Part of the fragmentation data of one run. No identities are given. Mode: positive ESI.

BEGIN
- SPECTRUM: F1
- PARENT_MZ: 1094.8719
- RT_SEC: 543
"M/Z","RelativeIntensity"
"301.216","52"
"367.335","81"
"369.351","999"
"391.282","52"
"669.559","328"
"686.577","29"
"702.555","30"
"704.595","338"
"1076.901","34"
"1094.872","440"
END

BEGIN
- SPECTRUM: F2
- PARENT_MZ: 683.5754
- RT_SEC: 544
"M/Z","RelativeIntensity"
"297.255","71"
"367.338","139"
"368.338","179"
"369.347","97"
"370.355","170"
"371.356","87"
"372.367","73"
"381.351","654"
"648.573","114"
"683.572","999"
END

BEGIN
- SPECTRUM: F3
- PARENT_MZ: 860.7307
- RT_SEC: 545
"M/Z","RelativeIntensity"
"277.216","100"
"549.487","313"
"561.448","135"
"575.501","82"
"587.465","235"
"589.477","192"
"615.496","172"
"825.693","149"
"843.702","999"
"860.725","783"
END

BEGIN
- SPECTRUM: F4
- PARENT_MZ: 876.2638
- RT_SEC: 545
"M/Z","RelativeIntensity"
"59.063","54"
"549.485","24"
"559.476","54"
"563.506","73"
"573.470","33"
"575.504","36"
"841.717","202"
"841.746","97"
"859.701","55"
"876.262","999"
END

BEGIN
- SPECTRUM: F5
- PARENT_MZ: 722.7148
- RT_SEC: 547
"M/Z","RelativeIntensity"
"59.063","184"
"319.227","50"
"337.234","79"
"369.351","999"
"370.354","331"
"371.358","211"
"687.566","102"
"704.695","51"
"705.574","201"
"722.706","464"
END

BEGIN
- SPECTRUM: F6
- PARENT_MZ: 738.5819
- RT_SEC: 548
"M/Z","RelativeIntensity"
"59.063","89"
"301.216","44"
"335.204","66"
"367.334","56"
"369.350","999"
"370.355","98"
"371.358","55"
"401.325","52"
"703.546","910"
"721.580","51"
END

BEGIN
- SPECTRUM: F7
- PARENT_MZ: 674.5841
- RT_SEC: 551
"M/Z","RelativeIntensity"
"304.232","35"
"305.239","32"
"359.346","96"
"368.340","26"
"369.349","167"
"370.355","432"
"371.359","499"
"372.364","199"
"639.621","303"
"674.586","999"
END

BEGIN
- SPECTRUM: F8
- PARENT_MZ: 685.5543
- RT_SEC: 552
"M/Z","RelativeIntensity"
"147.116","24"
"161.135","25"
"299.201","29"
"317.211","486"
"369.350","593"
"370.352","38"
"371.355","29"
"412.353","24"
"650.582","24"
"685.553","999"
END

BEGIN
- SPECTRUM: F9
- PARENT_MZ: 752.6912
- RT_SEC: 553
"M/Z","RelativeIntensity"
"88.113","322"
"365.156","14"
"369.354","20"
"370.356","14"
"397.375","6"
"752.686","999"
END

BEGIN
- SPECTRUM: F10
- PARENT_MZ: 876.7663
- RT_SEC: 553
"M/Z","RelativeIntensity"
"369.352","67"
"559.470","89"
"563.501","166"
"573.492","62"
"585.480","68"
"599.506","121"
"823.725","66"
"841.724","999"
"859.735","71"
"876.758","689"
END

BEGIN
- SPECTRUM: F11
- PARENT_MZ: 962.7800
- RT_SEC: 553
"M/Z","RelativeIntensity"
"309.219","46"
"601.519","561"
"623.503","41"
"625.517","96"
"627.531","34"
"645.487","70"
"647.502","48"
"927.740","795"
"945.753","67"
"962.775","999"
END

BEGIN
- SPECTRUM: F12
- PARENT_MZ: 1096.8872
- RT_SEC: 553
"M/Z","RelativeIntensity"
"149.022","14"
"243.211","11"
"303.232","79"
"367.335","82"
"369.351","999"
"391.283","113"
"671.574","493"
"688.602","28"
"706.612","353"
"1096.887","224"
END

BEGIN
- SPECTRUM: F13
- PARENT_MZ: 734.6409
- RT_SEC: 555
"M/Z","RelativeIntensity"
"367.334","37"
"369.351","347"
"383.361","32"
"395.363","51"
"396.371","33"
"397.377","57"
"398.395","37"
"671.585","32"
"699.601","51"
"734.635","999"
END

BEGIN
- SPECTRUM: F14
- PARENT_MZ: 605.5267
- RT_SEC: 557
"M/Z","RelativeIntensity"
"121.103","22"
"237.185","55"
"293.208","23"
"303.231","26"
"319.194","28"
"367.342","34"
"369.352","320"
"587.453","24"
"587.612","38"
"605.531","999"
END

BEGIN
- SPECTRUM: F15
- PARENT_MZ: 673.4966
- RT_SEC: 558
"M/Z","RelativeIntensity"
"147.117","41"
"161.132","48"
"303.232","83"
"304.234","70"
"305.241","37"
"368.338","47"
"369.349","535"
"370.354","999"
"371.357","671"
"638.613","125"
END

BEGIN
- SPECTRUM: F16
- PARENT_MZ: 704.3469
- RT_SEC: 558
"M/Z","RelativeIntensity"
"147.117","26"
"161.133","23"
"175.148","22"
"243.210","23"
"283.207","19"
"301.214","46"
"319.226","317"
"369.351","999"
"370.353","28"
"687.569","401"
END

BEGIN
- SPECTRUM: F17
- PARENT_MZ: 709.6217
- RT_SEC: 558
"M/Z","RelativeIntensity"
"303.231","52"
"304.235","61"
"341.209","50"
"368.336","60"
"369.350","405"
"370.353","999"
"371.358","947"
"372.361","379"
"674.585","787"
"709.618","363"
END

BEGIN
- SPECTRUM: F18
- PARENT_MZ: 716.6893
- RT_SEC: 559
"M/Z","RelativeIntensity"
"59.063","222"
"88.115","17"
"247.240","16"
"319.232","27"
"369.352","185"
"370.357","22"
"381.349","47"
"383.368","66"
"699.567","155"
"716.693","999"
END

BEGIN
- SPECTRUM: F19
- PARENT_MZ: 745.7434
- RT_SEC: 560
"M/Z","RelativeIntensity"
"59.064","97"
"88.113","999"
"243.210","18"
"370.362","21"
"383.368","171"
"384.369","148"
"687.570","34"
"710.598","56"
"743.219","22"
"745.741","975"
END

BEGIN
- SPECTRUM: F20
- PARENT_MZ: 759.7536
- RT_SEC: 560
"M/Z","RelativeIntensity"
"102.129","992"
"184.073","770"
"185.075","113"
"369.355","78"
"370.356","58"
"397.380","48"
"699.548","58"
"699.595","50"
"741.606","40"
"759.763","999"
END

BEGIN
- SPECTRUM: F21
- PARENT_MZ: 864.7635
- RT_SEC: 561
"M/Z","RelativeIntensity"
"261.222","85"
"551.502","284"
"573.487","380"
"577.517","95"
"590.488","70"
"591.494","151"
"811.715","105"
"829.725","966"
"847.726","166"
"864.759","999"
END

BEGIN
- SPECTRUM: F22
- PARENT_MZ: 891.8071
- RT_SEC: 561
"M/Z","RelativeIntensity"
"261.222","63"
"262.225","30"
"573.487","77"
"574.490","147"
"577.518","104"
"578.521","200"
"599.503","100"
"600.506","221"
"838.735","106"
"856.745","999"
END

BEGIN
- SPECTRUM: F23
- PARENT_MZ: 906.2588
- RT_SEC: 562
"M/Z","RelativeIntensity"
"221.085","110"
"281.052","122"
"295.103","52"
"341.019","135"
"355.070","385"
"415.037","46"
"429.088","523"
"503.107","70"
"889.230","57"
"906.253","999"
END

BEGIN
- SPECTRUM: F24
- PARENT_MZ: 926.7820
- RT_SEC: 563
"M/Z","RelativeIntensity"
"565.517","52"
"577.522","70"
"589.517","135"
"591.535","97"
"621.492","42"
"635.498","70"
"891.738","649"
"909.730","87"
"909.764","90"
"926.770","999"
END

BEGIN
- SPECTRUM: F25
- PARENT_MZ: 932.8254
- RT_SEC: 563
"M/Z","RelativeIntensity"
"293.211","187"
"577.516","158"
"605.546","524"
"631.489","999"
"632.490","102"
"633.505","802"
"659.521","124"
"897.745","275"
"914.830","170"
"915.748","309"
END

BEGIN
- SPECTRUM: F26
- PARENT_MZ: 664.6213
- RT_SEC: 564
"M/Z","RelativeIntensity"
"147.117","37"
"161.132","41"
"277.215","101"
"278.220","71"
"295.227","227"
"296.230","161"
"367.336","39"
"369.352","999"
"370.355","705"
"647.577","86"
END

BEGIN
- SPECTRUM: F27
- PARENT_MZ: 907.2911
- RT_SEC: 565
"M/Z","RelativeIntensity"
"221.085","239"
"281.051","237"
"282.053","111"
"341.018","311"
"342.019","179"
"355.070","806"
"356.071","548"
"429.089","999"
"430.090","935"
"890.231","151"
END

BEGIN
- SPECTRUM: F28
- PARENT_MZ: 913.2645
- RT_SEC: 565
"M/Z","RelativeIntensity"
"551.505","277"
"575.500","196"
"577.517","252"
"601.516","201"
"613.482","382"
"614.490","205"
"615.497","406"
"639.492","282"
"895.735","999"
"896.743","840"
END

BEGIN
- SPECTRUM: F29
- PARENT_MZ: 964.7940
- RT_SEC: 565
"M/Z","RelativeIntensity"
"309.221","39"
"601.517","51"
"603.532","662"
"625.518","24"
"627.533","76"
"645.487","23"
"647.502","82"
"929.754","677"
"947.762","96"
"964.790","999"
END

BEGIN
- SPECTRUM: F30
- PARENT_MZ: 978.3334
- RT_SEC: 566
"M/Z","RelativeIntensity"
"88.113","187"
"369.358","47"
"575.509","75"
"591.578","46"
"603.541","45"
"663.540","47"
"918.678","83"
"943.760","176"
"961.721","85"
"978.331","999"
END

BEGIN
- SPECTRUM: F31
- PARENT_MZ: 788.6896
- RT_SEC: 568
"M/Z","RelativeIntensity"
"102.129","240"
"184.074","28"
"489.397","32"
"491.407","59"
"493.425","16"
"515.411","14"
"575.503","20"
"601.518","42"
"771.628","19"
"788.684","999"
END

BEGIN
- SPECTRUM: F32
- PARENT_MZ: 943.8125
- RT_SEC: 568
"M/Z","RelativeIntensity"
"603.537","27"
"604.536","58"
"605.537","31"
"606.545","29"
"625.521","30"
"626.523","64"
"630.548","27"
"652.535","26"
"908.773","999"
"943.804","475"
END

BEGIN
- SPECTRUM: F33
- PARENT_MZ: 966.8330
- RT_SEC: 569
"M/Z","RelativeIntensity"
"577.519","56"
"603.528","161"
"604.537","64"
"605.539","73"
"629.545","92"
"647.496","41"
"649.517","136"
"651.528","50"
"931.771","999"
"949.774","50"
END

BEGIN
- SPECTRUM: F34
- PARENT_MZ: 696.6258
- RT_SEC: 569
"M/Z","RelativeIntensity"
"161.134","30"
"243.210","19"
"279.234","35"
"369.351","100"
"381.351","270"
"383.367","999"
"399.358","24"
"581.539","39"
"661.591","267"
"696.619","101"
END

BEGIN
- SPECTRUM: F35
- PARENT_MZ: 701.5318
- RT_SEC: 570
"M/Z","RelativeIntensity"
"301.217","62"
"304.236","67"
"319.225","212"
"333.207","167"
"369.350","223"
"383.366","285"
"397.384","315"
"398.385","719"
"399.391","482"
"701.525","999"
END

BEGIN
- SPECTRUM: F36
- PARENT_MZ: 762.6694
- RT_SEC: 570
"M/Z","RelativeIntensity"
"100.112","59"
"184.074","108"
"369.351","34"
"397.385","24"
"463.374","22"
"489.392","35"
"575.494","26"
"577.516","101"
"663.567","22"
"762.670","999"
END

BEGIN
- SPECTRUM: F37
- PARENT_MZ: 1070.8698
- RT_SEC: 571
"M/Z","RelativeIntensity"
"277.216","73"
"295.227","425"
"369.352","604"
"663.447","12"
"663.569","999"
"680.597","127"
"1070.871","279"
END

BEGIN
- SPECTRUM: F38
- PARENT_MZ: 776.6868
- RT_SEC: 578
"M/Z","RelativeIntensity"
"88.114","138"
"264.269","36"
"369.351","10"
"477.399","8"
"502.491","20"
"502.511","7"
"575.502","7"
"758.736","140"
"759.630","10"
"776.685","999"
END

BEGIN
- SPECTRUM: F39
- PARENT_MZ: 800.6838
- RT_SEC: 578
"M/Z","RelativeIntensity"
"88.113","93"
"149.025","82"
"184.070","73"
"219.175","53"
"264.269","48"
"391.284","73"
"392.284","57"
"782.561","133"
"783.490","56"
"800.682","999"
END

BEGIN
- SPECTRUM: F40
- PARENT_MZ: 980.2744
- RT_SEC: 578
"M/Z","RelativeIntensity"
"221.085","91"
"281.051","167"
"299.062","53"
"341.018","92"
"355.070","214"
"415.037","64"
"429.089","323"
"503.108","293"
"963.249","66"
"980.274","999"
END

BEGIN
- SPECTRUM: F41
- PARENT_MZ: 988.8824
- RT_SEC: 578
"M/Z","RelativeIntensity"
"88.114","876"
"281.054","481"
"429.090","686"
"633.502","400"
"659.598","648"
"925.534","502"
"953.587","412"
"953.821","563"
"971.780","999"
"980.288","398"
END

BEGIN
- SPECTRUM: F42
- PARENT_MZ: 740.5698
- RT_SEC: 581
"M/Z","RelativeIntensity"
"147.119","21"
"161.132","21"
"175.148","17"
"215.180","16"
"243.212","21"
"319.229","19"
"369.351","999"
"370.358","18"
"694.560","146"
"740.571","694"
END

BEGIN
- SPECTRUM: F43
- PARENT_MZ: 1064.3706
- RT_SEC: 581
"M/Z","RelativeIntensity"
"100.114","46"
"102.128","172"
"369.355","56"
"383.351","19"
"903.722","15"
"1004.782","31"
"1029.616","24"
"1030.182","47"
"1055.733","24"
"1064.355","999"
END

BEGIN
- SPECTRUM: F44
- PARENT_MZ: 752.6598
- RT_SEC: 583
"M/Z","RelativeIntensity"
"88.113","485"
"241.084","201"
"297.150","302"
"353.210","252"
"479.411","280"
"511.374","230"
"567.433","204"
"577.520","288"
"623.502","999"
"679.566","486"
END

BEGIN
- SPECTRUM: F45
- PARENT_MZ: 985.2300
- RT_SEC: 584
"M/Z","RelativeIntensity"
"283.053","795"
"355.072","605"
"357.071","624"
"358.072","902"
"431.083","935"
"432.084","708"
"504.104","679"
"505.114","836"
"506.099","999"
"949.781","605"
END

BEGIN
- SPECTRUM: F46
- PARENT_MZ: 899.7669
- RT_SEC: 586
"M/Z","RelativeIntensity"
"277.216","65"
"589.479","37"
"605.545","172"
"615.500","209"
"617.511","171"
"643.525","62"
"839.668","25"
"864.723","20"
"897.723","32"
"899.758","999"
END

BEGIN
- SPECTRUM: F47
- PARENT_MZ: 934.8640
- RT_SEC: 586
"M/Z","RelativeIntensity"
"59.063","68"
"264.268","238"
"369.353","202"
"601.523","45"
"614.625","237"
"632.631","873"
"857.762","65"
"899.785","160"
"899.825","80"
"916.844","999"
END

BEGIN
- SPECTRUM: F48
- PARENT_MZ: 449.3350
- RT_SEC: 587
"M/Z","RelativeIntensity"
"59.063","977"
"61.079","29"
"102.131","116"
"181.017","49"
"368.357","88"
"449.338","999"
END

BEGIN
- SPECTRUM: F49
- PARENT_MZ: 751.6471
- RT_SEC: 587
"M/Z","RelativeIntensity"
"59.062","90"
"88.113","999"
"89.117","79"
"337.273","58"
"369.348","75"
"370.350","39"
"678.554","41"
"716.659","282"
"734.613","129"
"749.265","39"
END

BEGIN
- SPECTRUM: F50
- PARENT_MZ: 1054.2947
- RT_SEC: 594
"M/Z","RelativeIntensity"
"221.085","91"
"281.051","135"
"341.018","62"
"355.069","309"
"415.036","57"
"429.088","220"
"503.107","206"
"577.123","72"
"1037.265","97"
"1054.290","999"
END

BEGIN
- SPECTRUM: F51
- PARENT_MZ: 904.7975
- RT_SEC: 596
"M/Z","RelativeIntensity"
"535.363","426"
"577.518","354"
"591.555","624"
"599.494","365"
"605.504","304"
"631.524","283"
"855.743","999"
"869.797","401"
"887.780","277"
"899.696","595"
END

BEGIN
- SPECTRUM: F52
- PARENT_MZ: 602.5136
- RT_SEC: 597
"M/Z","RelativeIntensity"
"88.114","999"
"126.880","65"
"212.121","84"
"245.960","120"
"455.332","82"
END

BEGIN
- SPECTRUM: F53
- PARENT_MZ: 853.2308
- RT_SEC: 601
"M/Z","RelativeIntensity"
"548.775","268"
"549.774","296"
"569.453","82"
"571.457","55"
"573.493","55"
"612.886","244"
"613.900","85"
"849.675","116"
"849.703","222"
"853.236","999"
END

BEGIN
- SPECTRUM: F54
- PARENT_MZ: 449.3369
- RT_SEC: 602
"M/Z","RelativeIntensity"
"59.064","960"
"102.127","83"
"149.016","55"
"368.342","29"
"449.337","999"
END

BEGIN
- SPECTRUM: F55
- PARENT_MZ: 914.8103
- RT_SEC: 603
"M/Z","RelativeIntensity"
"88.114","414"
"369.349","71"
"577.515","276"
"597.489","197"
"599.500","498"
"601.510","239"
"603.535","999"
"615.507","58"
"879.742","217"
"897.737","187"
END

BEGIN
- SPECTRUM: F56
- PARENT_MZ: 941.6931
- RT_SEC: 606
"M/Z","RelativeIntensity"
"88.113","108"
"89.117","7"
"369.348","8"
"626.528","8"
"661.437","11"
"882.760","6"
"938.811","5"
"941.693","999"
END

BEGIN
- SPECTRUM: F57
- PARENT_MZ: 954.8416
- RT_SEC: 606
"M/Z","RelativeIntensity"
"102.129","135"
"295.229","12"
"369.352","53"
"650.583","43"
"663.592","16"
"937.718","22"
"937.756","53"
"951.729","19"
"951.773","24"
"954.832","999"
END

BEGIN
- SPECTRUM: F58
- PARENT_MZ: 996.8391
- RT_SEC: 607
"M/Z","RelativeIntensity"
"613.477","194"
"647.510","114"
"649.517","256"
"651.532","999"
"685.613","152"
"697.510","118"
"699.594","118"
"961.819","227"
"979.819","757"
"979.868","96"
END

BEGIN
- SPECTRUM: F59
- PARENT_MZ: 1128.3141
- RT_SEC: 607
"M/Z","RelativeIntensity"
"221.085","72"
"281.051","81"
"295.103","46"
"341.018","50"
"355.071","223"
"429.089","250"
"503.107","111"
"577.125","38"
"1111.285","101"
"1128.310","999"
END

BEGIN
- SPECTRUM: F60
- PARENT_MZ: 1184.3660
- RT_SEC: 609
"M/Z","RelativeIntensity"
"74.098","35"
"370.364","29"
"429.372","184"
"430.373","39"
"445.373","19"
"825.688","25"
"1131.914","22"
"1148.917","25"
"1167.949","31"
"1184.361","999"
END

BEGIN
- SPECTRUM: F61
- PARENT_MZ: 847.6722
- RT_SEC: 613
"M/Z","RelativeIntensity"
"547.471","234"
"548.475","416"
"549.486","571"
"550.489","923"
"573.486","550"
"574.490","999"
"575.502","488"
"576.505","886"
"602.521","400"
"830.728","285"
END

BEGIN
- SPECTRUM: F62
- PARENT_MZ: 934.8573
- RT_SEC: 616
"M/Z","RelativeIntensity"
"262.251","38"
"264.266","166"
"589.514","370"
"612.604","194"
"630.614","999"
"647.496","67"
"916.840","784"
"917.755","75"
"927.743","87"
"934.852","360"
END

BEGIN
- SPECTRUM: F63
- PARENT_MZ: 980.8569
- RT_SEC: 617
"M/Z","RelativeIntensity"
"88.113","20"
"100.114","27"
"102.129","35"
"291.231","21"
"600.503","15"
"601.515","19"
"602.515","21"
"655.486","19"
"963.728","184"
"980.858","999"
END

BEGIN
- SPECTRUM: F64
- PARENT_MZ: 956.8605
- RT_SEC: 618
"M/Z","RelativeIntensity"
"88.114","16"
"102.129","175"
"219.172","7"
"291.232","6"
"369.353","18"
"631.525","6"
"652.598","15"
"652.620","6"
"939.761","69"
"956.851","999"
END

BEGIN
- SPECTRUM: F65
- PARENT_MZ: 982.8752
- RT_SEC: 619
"M/Z","RelativeIntensity"
"102.128","203"
"369.350","24"
"663.574","11"
"905.721","24"
"947.825","10"
"965.730","44"
"979.723","11"
"982.871","999"
END

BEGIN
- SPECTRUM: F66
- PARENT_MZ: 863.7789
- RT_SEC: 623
"M/Z","RelativeIntensity"
"59.063","24"
"549.485","98"
"551.498","105"
"564.496","36"
"565.513","22"
"575.498","147"
"577.511","111"
"603.531","74"
"604.526","21"
"863.770","999"
END

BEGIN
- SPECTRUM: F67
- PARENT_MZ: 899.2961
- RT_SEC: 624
"M/Z","RelativeIntensity"
"287.236","82"
"575.501","104"
"577.516","999"
"578.519","338"
"599.500","200"
"600.503","73"
"625.515","311"
"626.518","125"
"881.757","171"
"882.758","121"
END

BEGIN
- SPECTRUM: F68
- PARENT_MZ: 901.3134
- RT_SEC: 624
"M/Z","RelativeIntensity"
"577.515","77"
"578.519","171"
"579.522","177"
"601.515","999"
"602.519","535"
"603.531","477"
"604.535","246"
"883.769","117"
"884.773","104"
"901.310","82"
END

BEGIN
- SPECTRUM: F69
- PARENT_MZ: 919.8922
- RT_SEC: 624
"M/Z","RelativeIntensity"
"88.114","372"
"89.116","39"
"612.885","22"
"613.889","480"
"614.893","999"
"615.897","307"
"616.898","14"
END

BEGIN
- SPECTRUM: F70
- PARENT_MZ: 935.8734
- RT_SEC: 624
"M/Z","RelativeIntensity"
"102.129","149"
"103.132","57"
"613.613","58"
"630.617","126"
"631.619","211"
"632.632","114"
"633.638","284"
"853.722","236"
"853.764","54"
"935.864","999"
END

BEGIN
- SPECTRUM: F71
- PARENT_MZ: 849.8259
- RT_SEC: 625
"M/Z","RelativeIntensity"
"549.487","201"
"550.490","361"
"551.502","427"
"552.504","659"
"575.501","688"
"576.504","999"
"577.516","159"
"578.519","314"
"604.536","102"
"832.744","58"
END

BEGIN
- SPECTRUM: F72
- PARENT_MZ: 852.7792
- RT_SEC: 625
"M/Z","RelativeIntensity"
"551.494","94"
"552.502","135"
"553.505","92"
"554.511","83"
"555.516","59"
"576.505","131"
"577.510","180"
"578.511","280"
"579.517","182"
"852.779","999"
END

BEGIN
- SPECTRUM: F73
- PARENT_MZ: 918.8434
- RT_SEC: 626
"M/Z","RelativeIntensity"
"88.114","24"
"611.903","18"
"612.884","119"
"613.889","999"
"614.894","353"
"615.896","27"
"918.847","68"
END

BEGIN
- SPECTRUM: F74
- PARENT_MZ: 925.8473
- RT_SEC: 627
"M/Z","RelativeIntensity"
"577.517","409"
"578.521","626"
"603.533","587"
"604.537","999"
"625.518","297"
"626.521","615"
"628.536","216"
"651.533","215"
"652.536","533"
"908.777","924"
END

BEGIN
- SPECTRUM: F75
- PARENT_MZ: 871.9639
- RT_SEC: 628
"M/Z","RelativeIntensity"
"537.494","999"
"551.490","331"
"573.507","270"
"574.505","135"
"575.505","473"
"579.533","136"
"601.530","484"
"784.580","553"
"854.733","165"
"855.735","330"
END

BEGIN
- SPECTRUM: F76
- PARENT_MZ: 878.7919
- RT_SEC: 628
"M/Z","RelativeIntensity"
"577.510","98"
"578.517","151"
"579.521","165"
"580.526","107"
"581.533","67"
"603.525","94"
"604.528","131"
"605.531","110"
"861.774","50"
"878.798","999"
END

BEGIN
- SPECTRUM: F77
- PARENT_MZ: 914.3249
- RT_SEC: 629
"M/Z","RelativeIntensity"
"608.857","57"
"609.866","527"
"610.872","591"
"611.879","455"
"612.885","275"
"613.890","120"
"614.894","18"
"895.865","11"
"911.392","11"
"914.323","999"
END

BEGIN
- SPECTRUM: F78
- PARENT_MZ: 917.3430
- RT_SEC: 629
"M/Z","RelativeIntensity"
"610.898","42"
"611.879","232"
"612.883","999"
"613.890","767"
"614.896","153"
"615.897","14"
"914.389","47"
"917.341","919"
END

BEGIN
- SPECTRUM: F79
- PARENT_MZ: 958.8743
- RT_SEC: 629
"M/Z","RelativeIntensity"
"59.063","7"
"60.084","5"
"88.114","17"
"102.129","268"
"654.622","11"
"958.872","999"
END

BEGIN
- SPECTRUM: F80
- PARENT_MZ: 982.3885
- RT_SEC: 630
"M/Z","RelativeIntensity"
"88.113","135"
"100.116","11"
"369.351","46"
"415.031","8"
"429.100","11"
"430.101","12"
"599.505","8"
"603.541","8"
"965.737","50"
"982.389","999"
END

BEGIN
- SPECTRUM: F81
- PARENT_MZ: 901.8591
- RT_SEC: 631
"M/Z","RelativeIntensity"
"577.517","131"
"578.520","229"
"599.501","236"
"600.505","444"
"601.516","659"
"602.519","999"
"603.532","594"
"604.535","897"
"628.536","282"
"884.774","622"
END

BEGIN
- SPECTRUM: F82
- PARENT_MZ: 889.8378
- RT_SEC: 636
"M/Z","RelativeIntensity"
"589.517","533"
"590.518","942"
"591.529","479"
"592.534","999"
"601.516","371"
"602.517","904"
"604.535","282"
"616.535","375"
"871.859","609"
"872.773","280"
END

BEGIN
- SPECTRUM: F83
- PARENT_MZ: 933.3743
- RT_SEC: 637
"M/Z","RelativeIntensity"
"74.098","24"
"605.553","30"
"612.885","139"
"613.880","52"
"625.518","28"
"628.912","260"
"629.920","159"
"653.564","26"
"915.895","34"
"933.371","999"
END

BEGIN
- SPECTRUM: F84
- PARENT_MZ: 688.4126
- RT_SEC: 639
"M/Z","RelativeIntensity"
"135.117","15"
"243.212","10"
"319.234","61"
"369.349","999"
"370.355","214"
"671.571","150"
END

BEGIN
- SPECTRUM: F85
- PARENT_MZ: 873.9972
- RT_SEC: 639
"M/Z","RelativeIntensity"
"431.350","275"
"575.493","849"
"576.515","999"
"576.549","382"
"591.526","350"
"599.497","324"
"600.508","589"
"601.514","278"
"786.614","525"
"856.779","620"
END

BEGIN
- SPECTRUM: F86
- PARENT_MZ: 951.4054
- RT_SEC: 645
"M/Z","RelativeIntensity"
"613.890","122"
"614.888","160"
"644.950","30"
"645.943","215"
"645.981","24"
"646.951","441"
"647.959","47"
"831.719","46"
"934.785","32"
"951.414","999"
END

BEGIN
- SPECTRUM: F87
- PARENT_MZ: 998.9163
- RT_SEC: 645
"M/Z","RelativeIntensity"
"88.113","133"
"319.228","7"
"350.337","25"
"369.356","59"
"370.367","7"
"998.908","999"
END

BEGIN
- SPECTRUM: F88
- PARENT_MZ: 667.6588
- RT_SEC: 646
"M/Z","RelativeIntensity"
"135.117","21"
"147.117","31"
"161.132","34"
"175.148","19"
"233.226","14"
"243.210","22"
"244.214","15"
"259.242","15"
"369.351","735"
"370.355","999"
END

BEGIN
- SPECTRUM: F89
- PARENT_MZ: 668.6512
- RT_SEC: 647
"M/Z","RelativeIntensity"
"135.116","18"
"147.117","27"
"148.121","17"
"161.132","26"
"162.136","19"
"175.148","17"
"244.214","19"
"369.351","408"
"370.355","999"
"371.358","724"
END

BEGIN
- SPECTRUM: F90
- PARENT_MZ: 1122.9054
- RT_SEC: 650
"M/Z","RelativeIntensity"
"257.116","18"
"295.226","14"
"313.179","55"
"369.242","38"
"369.351","320"
"370.249","103"
"426.311","57"
"453.335","16"
"663.565","23"
"1122.899","999"
END

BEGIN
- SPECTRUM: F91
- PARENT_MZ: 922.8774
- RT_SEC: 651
"M/Z","RelativeIntensity"
"74.098","15"
"88.114","103"
"515.409","16"
"575.493","14"
"577.517","22"
"605.551","14"
"618.615","15"
"905.714","12"
"909.776","99"
"922.871","999"
END

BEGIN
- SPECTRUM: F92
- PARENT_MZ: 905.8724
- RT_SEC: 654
"M/Z","RelativeIntensity"
"576.506","118"
"578.520","150"
"603.534","512"
"604.537","999"
"605.549","487"
"606.552","961"
"607.564","207"
"608.567","393"
"631.562","118"
"632.567","277"
END

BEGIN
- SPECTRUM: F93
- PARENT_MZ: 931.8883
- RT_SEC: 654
"M/Z","RelativeIntensity"
"602.522","399"
"603.533","390"
"604.538","637"
"630.552","453"
"631.564","541"
"632.568","999"
"633.579","429"
"634.584","780"
"658.583","223"
"914.818","245"
END

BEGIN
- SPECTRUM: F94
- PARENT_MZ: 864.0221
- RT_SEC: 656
"M/Z","RelativeIntensity"
"561.518","91"
"562.524","163"
"563.538","496"
"564.538","999"
"565.550","141"
"566.555","253"
"589.551","158"
"590.558","271"
"604.539","144"
"846.791","233"
END

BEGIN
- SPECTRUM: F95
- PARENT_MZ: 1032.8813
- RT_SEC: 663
"M/Z","RelativeIntensity"
"149.024","22"
"391.284","252"
"647.498","21"
"649.523","20"
"687.628","191"
"735.624","25"
"983.772","23"
"999.803","41"
"1015.866","63"
"1032.891","999"
END

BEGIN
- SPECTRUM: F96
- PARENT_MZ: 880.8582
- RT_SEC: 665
"M/Z","RelativeIntensity"
"523.472","11"
"551.502","111"
"579.533","999"
"593.548","102"
"607.564","580"
"635.596","16"
"877.999","11"
END

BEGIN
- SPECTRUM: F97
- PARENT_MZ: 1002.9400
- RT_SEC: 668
"M/Z","RelativeIntensity"
"88.113","101"
"369.350","17"
"743.706","5"
"864.482","8"
"961.809","25"
"967.968","10"
"984.688","6"
"985.708","8"
"986.033","17"
"1002.936","999"
END

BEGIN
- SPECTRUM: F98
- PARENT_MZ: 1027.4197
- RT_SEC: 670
"M/Z","RelativeIntensity"
"369.360","30"
"533.852","26"
"534.847","43"
"633.915","47"
"633.944","30"
"634.931","999"
"635.938","209"
"759.981","51"
"760.024","51"
"1027.430","746"
END

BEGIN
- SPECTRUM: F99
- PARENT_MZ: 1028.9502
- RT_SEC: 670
"M/Z","RelativeIntensity"
"88.113","92"
"369.356","21"
"634.936","72"
"635.930","57"
"635.947","23"
"636.928","15"
"636.951","33"
"762.027","21"
"996.133","43"
"1028.951","999"
END

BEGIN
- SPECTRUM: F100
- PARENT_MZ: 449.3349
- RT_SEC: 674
"M/Z","RelativeIntensity"
"58.888","59"
"59.063","714"
"88.108","54"
"88.114","36"
"449.338","999"
END

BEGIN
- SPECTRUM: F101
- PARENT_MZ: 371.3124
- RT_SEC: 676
"M/Z","RelativeIntensity"
"59.066","408"
"88.114","486"
"129.055","689"
"162.135","241"
"194.958","441"
"267.003","557"
"268.263","621"
"268.978","249"
"353.262","499"
"354.385","999"
END

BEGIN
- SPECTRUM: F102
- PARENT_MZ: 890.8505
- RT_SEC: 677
"M/Z","RelativeIntensity"
"575.498","132"
"589.553","206"
"591.566","257"
"593.584","880"
"603.534","73"
"605.551","32"
"617.583","570"
"619.599","40"
"873.820","119"
"890.847","999"
END

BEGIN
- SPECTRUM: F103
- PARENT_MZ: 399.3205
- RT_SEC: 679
"M/Z","RelativeIntensity"
"88.113","15"
"149.020","60"
"180.985","44"
"217.197","24"
"338.968","467"
"363.302","31"
"381.329","287"
"382.364","128"
"399.321","999"
END

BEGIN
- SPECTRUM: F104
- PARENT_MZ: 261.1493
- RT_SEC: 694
"M/Z","RelativeIntensity"
"98.976","999"
"99.980","257"
"140.004","267"
"141.001","276"
"158.996","443"
"160.001","183"
"160.039","127"
"201.033","107"
"201.060","249"
"220.056","149"
END

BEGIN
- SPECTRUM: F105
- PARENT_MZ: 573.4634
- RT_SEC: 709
"M/Z","RelativeIntensity"
"59.063","180"
"88.114","21"
"182.190","60"
"183.191","32"
"415.266","68"
"513.178","17"
"513.204","17"
"538.483","60"
"556.330","52"
"573.464","999"
END

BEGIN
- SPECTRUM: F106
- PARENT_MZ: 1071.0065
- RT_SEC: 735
"M/Z","RelativeIntensity"
"603.533","43"
"659.595","36"
"685.610","31"
"687.627","109"
"715.653","19"
"771.719","130"
"773.735","60"
"797.734","19"
"1053.974","29"
"1070.998","999"
END

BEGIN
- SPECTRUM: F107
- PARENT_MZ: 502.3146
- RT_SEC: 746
"M/Z","RelativeIntensity"
"88.113","433"
"102.126","24"
"247.202","15"
"313.267","25"
"359.205","97"
"369.351","230"
"467.373","60"
"467.405","138"
"485.342","246"
"502.317","999"
END

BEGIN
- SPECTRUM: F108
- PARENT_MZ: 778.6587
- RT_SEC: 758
"M/Z","RelativeIntensity"
"221.047","104"
"237.042","84"
"461.292","40"
"473.329","142"
"491.340","190"
"725.605","51"
"731.583","47"
"743.621","999"
"761.629","294"
"778.658","892"
END

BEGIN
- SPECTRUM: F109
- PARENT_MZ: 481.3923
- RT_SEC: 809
"M/Z","RelativeIntensity"
"88.113","814"
"89.117","343"
"257.001","220"
"275.009","170"
"300.990","103"
"379.017","136"
"420.970","260"
"446.370","154"
"464.378","157"
"481.398","999"
END

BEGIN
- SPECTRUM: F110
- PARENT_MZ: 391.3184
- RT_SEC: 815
"M/Z","RelativeIntensity"
"57.073","18"
"71.087","29"
"113.133","25"
"121.029","18"
"149.024","999"
"167.034","130"
"261.148","20"
"279.159","69"
END

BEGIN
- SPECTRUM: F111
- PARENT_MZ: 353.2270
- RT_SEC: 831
"M/Z","RelativeIntensity"
"88.112","7"
"230.245","6"
"232.918","29"
"234.187","6"
"262.091","6"
"280.098","7"
"292.997","13"
"293.028","10"
"293.067","10"
"353.229","999"
END

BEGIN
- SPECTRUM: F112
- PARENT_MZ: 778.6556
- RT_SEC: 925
"M/Z","RelativeIntensity"
"221.048","106"
"237.043","97"
"473.327","136"
"491.339","208"
"725.608","53"
"731.582","46"
"743.617","999"
"760.645","47"
"761.627","280"
"778.657","812"
END

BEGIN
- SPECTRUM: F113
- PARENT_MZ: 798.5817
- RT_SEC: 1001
"M/Z","RelativeIntensity"
"113.134","21"
"149.023","202"
"167.034","61"
"261.150","31"
"279.160","85"
"391.284","999"
"408.308","24"
"798.584","198"
END

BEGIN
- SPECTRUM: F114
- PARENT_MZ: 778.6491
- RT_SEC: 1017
"M/Z","RelativeIntensity"
"221.048","117"
"237.044","97"
"473.329","163"
"489.322","43"
"491.339","159"
"725.606","55"
"731.581","46"
"743.619","999"
"761.630","308"
"778.658","683"
END

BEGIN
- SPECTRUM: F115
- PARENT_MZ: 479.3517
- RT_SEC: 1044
"M/Z","RelativeIntensity"
"88.113","999"
"89.117","231"
"399.305","10"
END

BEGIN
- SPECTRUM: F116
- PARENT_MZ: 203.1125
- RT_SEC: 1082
"M/Z","RelativeIntensity"
"82.999","576"
"101.009","999"
"111.005","59"
"119.019","183"
"143.020","108"
"143.056","405"
"161.030","164"
"161.065","297"
"185.088","54"
"203.112","95"
END

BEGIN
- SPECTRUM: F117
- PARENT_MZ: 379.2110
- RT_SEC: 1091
"M/Z","RelativeIntensity"
"149.023","139"
"172.942","107"
"214.954","999"
"232.965","194"
"256.964","222"
"257.003","85"
"258.956","226"
"274.976","94"
"275.011","104"
"276.961","85"
END

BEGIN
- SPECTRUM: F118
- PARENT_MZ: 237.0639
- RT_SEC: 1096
"M/Z","RelativeIntensity"
"98.976","999"
"116.968","97"
"116.988","67"
"158.996","494"
"159.031","191"
"177.007","126"
"177.044","45"
"195.036","147"
"219.053","75"
"219.088","59"
END

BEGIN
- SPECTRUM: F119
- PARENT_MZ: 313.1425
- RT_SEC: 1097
"M/Z","RelativeIntensity"
"91.056","823"
"121.026","42"
"149.024","999"
"192.881","57"
"205.083","266"
"210.889","45"
"239.070","74"
"277.219","63"
"295.227","160"
"313.142","426"
END

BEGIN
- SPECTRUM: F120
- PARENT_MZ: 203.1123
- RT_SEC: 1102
"M/Z","RelativeIntensity"
"82.999","526"
"101.009","999"
"111.002","44"
"119.021","156"
"125.016","48"
"143.020","131"
"143.055","372"
"161.029","83"
"161.066","305"
"203.109","173"
END

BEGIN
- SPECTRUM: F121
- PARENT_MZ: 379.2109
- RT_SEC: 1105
"M/Z","RelativeIntensity"
"149.023","271"
"172.944","191"
"196.941","91"
"214.953","999"
"232.965","208"
"256.966","315"
"257.001","102"
"258.958","218"
"274.974","89"
"275.011","187"
END

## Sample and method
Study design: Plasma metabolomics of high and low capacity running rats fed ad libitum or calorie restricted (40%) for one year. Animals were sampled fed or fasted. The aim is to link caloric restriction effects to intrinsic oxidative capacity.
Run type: pooled QC
Method: reversed phase LC-QTOF
Title: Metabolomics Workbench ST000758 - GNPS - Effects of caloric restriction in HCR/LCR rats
